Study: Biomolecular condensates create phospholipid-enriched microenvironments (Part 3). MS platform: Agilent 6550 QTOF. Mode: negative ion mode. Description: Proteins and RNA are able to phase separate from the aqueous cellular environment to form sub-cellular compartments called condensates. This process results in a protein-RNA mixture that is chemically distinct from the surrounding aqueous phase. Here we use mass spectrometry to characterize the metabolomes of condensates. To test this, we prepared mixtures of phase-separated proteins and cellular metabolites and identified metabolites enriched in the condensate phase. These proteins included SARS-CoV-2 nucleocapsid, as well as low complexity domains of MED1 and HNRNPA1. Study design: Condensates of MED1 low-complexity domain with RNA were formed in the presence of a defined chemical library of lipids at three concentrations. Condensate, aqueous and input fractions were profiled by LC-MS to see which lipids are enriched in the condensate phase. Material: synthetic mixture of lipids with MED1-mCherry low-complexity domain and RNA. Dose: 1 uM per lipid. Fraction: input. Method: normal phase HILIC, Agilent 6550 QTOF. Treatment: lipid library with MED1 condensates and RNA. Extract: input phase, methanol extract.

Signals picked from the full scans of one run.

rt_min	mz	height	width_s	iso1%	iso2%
8.68	129.056	2.1e4	74	-	-
8.68	186.085	8.9e3	21	-	-
8.68	204.992	8.3e3	11	-	-
8.68	252.133	8.1e3	17	-	-
8.68	430.836	8.1e3	7	-	-
8.68	452.875	7.8e3	12	-	-
8.68	353.342	7.4e3	10	-	-
8.68	258.922	6.5e3	8	-	-
8.68	285.270	6.2e3	5	-	-
8.70	227.131	1.3e4	31	-	-
8.70	487.019	9.5e3	45	-	-
8.70	305.003	9.3e3	15	-	-
8.70	115.040	8.0e3	13	-	-
8.70	517.006	8.0e3	8	-	-
8.70	206.157	7.4e3	7	-	-
8.70	209.155	6.1e3	9	-	-
8.71	515.997	1.4e4	12	-	-
8.71	227.165	1.2e4	42	-	-
8.71	185.116	1.0e4	51	-	-
8.71	352.865	9.2e3	13	-	-
8.71	199.098	8.4e3	18	-	-
8.73	276.046	3.4e4	16	-	-
8.73	401.996	2.1e4	12	-	-
8.73	382.017	1.4e4	13	-	-
8.73	358.020	1.2e4	29	-	-
8.73	358.051	9.2e3	12	-	-
8.73	427.006	7.4e3	6	-	-
8.75	243.087	1.9e4	10	-	-
8.75	364.033	1.1e4	9	-	-
8.76	441.008	1.0e4	51	-	-
8.76	404.008	9.3e3	10	-	-
8.76	356.038	8.7e3	21	-	-
8.76	647.039	8.2e3	22	-	-
8.78	147.030	1.3e4	14	-	-
8.78	244.057	1.1e4	12	-	-
8.78	306.030	1.0e4	10	-	-
8.78	260.444	9.4e3	9	-	-
8.78	130.531	9.0e3	7	-	-
8.78	458.019	8.4e3	14	-	-
8.78	204.062	8.4e3	14	-	-
8.80	174.088	2.1e4	24	-	-
8.80	219.101	1.2e4	51	-	-
8.80	418.026	1.2e4	21	-	-
8.80	238.979	1.0e4	6	-	-
8.81	138.021	9.3e3	50	-	-
8.81	718.396	9.2e3	6	-	-
8.81	330.023	9.1e3	13	-	-
8.83	680.449	2.4e4	11	39	-
8.83	342.018	2.2e4	31	-	-
8.83	302.999	1.6e4	54	-	-
8.83	192.992	1.2e4	53	-	-
8.85	243.061	8.8e3	5	-	-
8.85	288.008	8.3e3	5	-	-
8.85	252.133	8.2e3	26	-	-
8.85	268.999	7.9e3	7	-	-
8.86	261.033	1.3e4	8	-	-
8.86	240.132	1.2e4	51	-	-
8.86	201.076	1.1e4	9	-	-
8.86	460.019	1.1e4	24	-	-
8.86	250.001	1.0e4	7	-	-
8.86	154.015	1.0e4	11	-	-
8.86	197.154	8.8e3	22	-	-
8.86	243.022	7.4e3	6	-	-
8.86	427.005	7.2e3	5	-	-
8.88	88.040	3.7e4	13	-	-
8.88	159.066	3.5e4	35	-	-
8.88	305.999	2.1e4	18	-	-
8.88	117.928	1.6e4	56	-	-
8.88	302.995	1.5e4	8	-	-
8.88	236.004	1.1e4	26	-	-
8.88	265.108	7.6e3	18	-	-
8.90	61.988	3.5e4	130	-	-
8.90	171.102	2.5e4	45	-	-
8.90	297.279	2.3e4	73	-	-
8.90	168.991	2.2e4	78	-	-
8.90	301.031	2.1e4	16	-	-
8.90	275.165	2.0e4	69	-	-
8.90	204.016	1.5e4	15	-	-
8.90	183.002	1.3e4	21	-	-
8.90	320.999	1.2e4	38	-	-
8.90	353.213	1.2e4	32	-	-
8.90	204.067	1.1e4	7	-	-
8.90	156.029	1.0e4	12	-	-
8.90	169.061	8.9e3	4	-	-
8.90	197.019	8.7e3	14	-	-
8.90	115.040	7.7e3	14	-	-
8.90	254.010	7.7e3	7	-	-
8.90	275.004	7.4e3	5	-	-
8.90	226.006	7.2e3	14	-	-
8.90	128.998	6.7e3	15	-	-
8.90	295.889	6.6e3	11	-	-
8.90	537.020	6.3e3	7	-	-
8.91	260.957	1.5e4	51	-	-
8.91	207.005	9.6e3	41	-	-
8.91	320.015	8.8e3	5	-	-
8.91	169.956	8.5e3	6	-	-
8.91	346.011	8.4e3	8	-	-
8.91	368.016	8.2e3	22	-	-
8.91	266.024	8.1e3	17	-	-
8.91	302.016	8.0e3	11	-	-
8.91	332.889	7.0e3	17	-	-
8.93	330.892	2.3e4	53	-	-
8.93	294.943	2.3e4	70	-	-
8.93	281.102	1.3e4	54	-	-
8.93	980.019	1.1e4	52	-	-
8.93	281.248	1.0e4	51	-	-
8.93	212.980	9.8e3	39	-	-
8.93	437.015	8.4e3	24	-	-
8.93	114.934	8.1e3	9	-	-
8.93	195.065	8.1e3	11	-	-
8.93	401.017	7.8e3	27	-	-
8.93	511.013	7.8e3	8	-	-
8.93	416.023	7.0e3	16	-	-
8.93	507.019	6.7e3	8	-	-
8.95	253.144	2.1e4	71	-	-
8.95	173.047	2.0e4	6	-	-
8.95	275.047	1.7e4	7	-	-
8.95	374.897	1.7e4	53	-	-
8.95	191.002	1.2e4	30	-	-
8.95	202.999	1.1e4	26	-	-
8.95	140.988	7.9e3	5	-	-
8.95	505.016	7.4e3	24	-	-
8.95	617.045	6.8e3	10	-	-
8.95	365.008	6.6e3	9	-	-
8.95	131.071	6.3e3	8	-	-
8.96	94.981	3.2e4	98	-	-
8.96	176.996	2.6e4	17	-	-
8.96	365.236	1.7e4	67	-	-
8.96	616.059	1.5e4	53	-	-
8.96	101.061	1.5e4	54	-	-
8.96	210.006	1.5e4	17	-	-
8.96	142.996	1.2e4	54	-	-
8.96	376.016	9.7e3	6	-	-
8.96	177.936	8.4e3	23	-	-
8.96	728.996	8.4e3	6	-	-
8.96	182.016	8.1e3	16	-	-
8.96	649.062	8.1e3	11	-	-
8.96	167.019	7.5e3	10	-	-
8.96	381.013	7.4e3	19	-	-
8.96	450.020	7.4e3	22	-	-
8.96	137.998	7.3e3	10	-	-
8.96	288.007	7.2e3	10	-	-
8.96	701.019	6.4e3	5	-	-
8.98	548.944	3.1e4	9	25	63
8.98	182.995	2.0e4	19	-	-
8.98	242.148	1.6e4	55	-	-
8.98	153.056	1.5e4	54	-	-
8.98	552.941	1.5e4	8	-	-
8.98	259.005	1.4e4	54	-	-
8.98	238.985	1.2e4	14	-	-
8.98	177.994	1.2e4	9	-	-
8.98	307.004	1.2e4	30	-	-
8.98	372.867	1.1e4	15	-	-
8.98	711.010	1.1e4	7	-	-
8.98	730.985	9.2e3	4	-	-
8.98	367.213	9.1e3	26	-	-
8.98	388.026	8.3e3	22	-	-
8.98	273.090	7.8e3	6	-	-
8.98	450.022	7.4e3	8	-	-
8.98	372.019	6.8e3	8	-	-
8.98	181.087	6.8e3	16	-	-
8.98	497.021	6.7e3	10	-	-
9.00	374.981	3.6e4	10	-	-
9.00	175.995	2.8e4	12	-	-
9.00	358.001	2.8e4	11	-	-
9.00	367.012	2.2e4	28	-	-
9.00	359.003	2.2e4	34	-	-
9.00	378.982	1.4e4	6	-	-
9.00	363.014	1.2e4	16	-	-
9.00	250.000	1.1e4	16	-	-
9.00	709.007	9.1e3	6	-	-
9.00	267.233	9.0e3	51	-	-
9.00	215.128	8.2e3	8	-	-
9.00	415.014	7.6e3	5	-	-
9.00	153.024	7.2e3	7	-	-
9.00	196.886	7.2e3	13	-	-
9.00	242.112	7.0e3	11	-	-
9.01	403.016	2.8e4	21	32	-
9.01	266.930	2.5e4	52	-	-
9.01	234.995	2.1e4	73	-	-
9.01	269.139	2.1e4	69	-	-
9.01	236.140	1.9e4	69	-	-
9.01	430.835	1.2e4	16	-	-
9.01	294.990	1.1e4	7	-	-
9.01	257.139	9.9e3	28	-	-
9.01	335.901	9.1e3	6	-	-
9.01	215.061	8.2e3	9	-	-
9.01	402.011	7.5e3	7	-	-
9.01	196.028	7.3e3	8	-	-
9.01	113.989	7.2e3	13	-	-
9.01	308.008	6.7e3	17	-	-
9.01	276.033	6.5e3	8	-	-
9.03	296.922	1.1e4	26	-	-
9.03	323.070	1.0e4	17	-	-
9.03	484.137	7.9e3	8	-	-
9.03	289.002	7.8e3	4	-	-
9.03	523.012	7.3e3	12	-	-
9.03	457.014	7.1e3	24	-	-
9.04	185.057	3.2e4	20	-	-
9.04	326.995	1.4e4	13	-	-
